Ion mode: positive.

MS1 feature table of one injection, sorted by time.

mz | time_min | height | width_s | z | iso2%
1120.657 | 42.75 | 9.8e3 | 70 | - | -
693.449 | 42.78 | 3.9e4 | 378 | - | -
915.605 | 42.78 | 3.3e4 | 117 | - | -
753.552 | 42.78 | 3.2e4 | 113 | - | -
188.019 | 42.78 | 2.4e4 | 20 | - | -
189.018 | 42.78 | 1.6e4 | 34 | - | -
376.022 | 42.78 | 1.4e4 | 14 | - | -
253.086 | 42.78 | 1.2e4 | 28 | - | -
741.471 | 42.78 | 1.1e4 | 8 | - | -
669.449 | 42.78 | 9.8e3 | 20 | - | -
304.645 | 42.78 | 8.6e3 | 43 | - | -
934.638 | 42.85 | 1.4e4 | 68 | - | -
599.503 | 42.85 | 1.4e4 | 24 | - | -
704.513 | 42.85 | 1.1e4 | 22 | - | -
609.237 | 42.85 | 1.0e4 | 29 | - | -
610.211 | 42.85 | 8.8e3 | 33 | - | -
522.355 | 42.88 | 4.4e4 | 18 | - | -
622.274 | 42.88 | 3.7e4 | 73 | - | -
1101.618 | 42.92 | 1.5e4 | 103 | - | -
933.635 | 42.95 | 5.2e4 | 126 | - | -
685.466 | 42.95 | 1.9e4 | 32 | - | -
1495.836 | 42.95 | 1.7e4 | 94 | - | -
235.185 | 42.95 | 1.2e4 | 63 | - | -
762.528 | 42.95 | 9.3e3 | 20 | - | -
559.341 | 42.95 | 9.0e3 | 18 | - | -
712.488 | 42.98 | 1.9e4 | 6 | - | -
810.939 | 42.98 | 1.3e4 | 155 | - | -
1134.745 | 42.98 | 1.1e4 | 28 | - | -
266.232 | 43.01 | 3.0e4 | 24 | - | -
709.447 | 43.01 | 2.2e4 | 188 | - | -
633.412 | 43.01 | 1.5e4 | 79 | - | -
621.246 | 43.01 | 1.1e4 | 65 | - | -
916.608 | 43.05 | 1.6e4 | 41 | - | -
631.371 | 43.05 | 9.3e3 | 51 | - | -
726.473 | 43.05 | 8.6e3 | 20 | - | -
469.354 | 43.08 | 4.0e4 | 193 | - | -
671.464 | 43.08 | 3.1e4 | 468 | - | -
188.019 | 43.08 | 2.3e4 | 18 | - | -
696.468 | 43.08 | 1.6e4 | 124 | - | -
378.018 | 43.08 | 1.2e4 | 28 | - | -
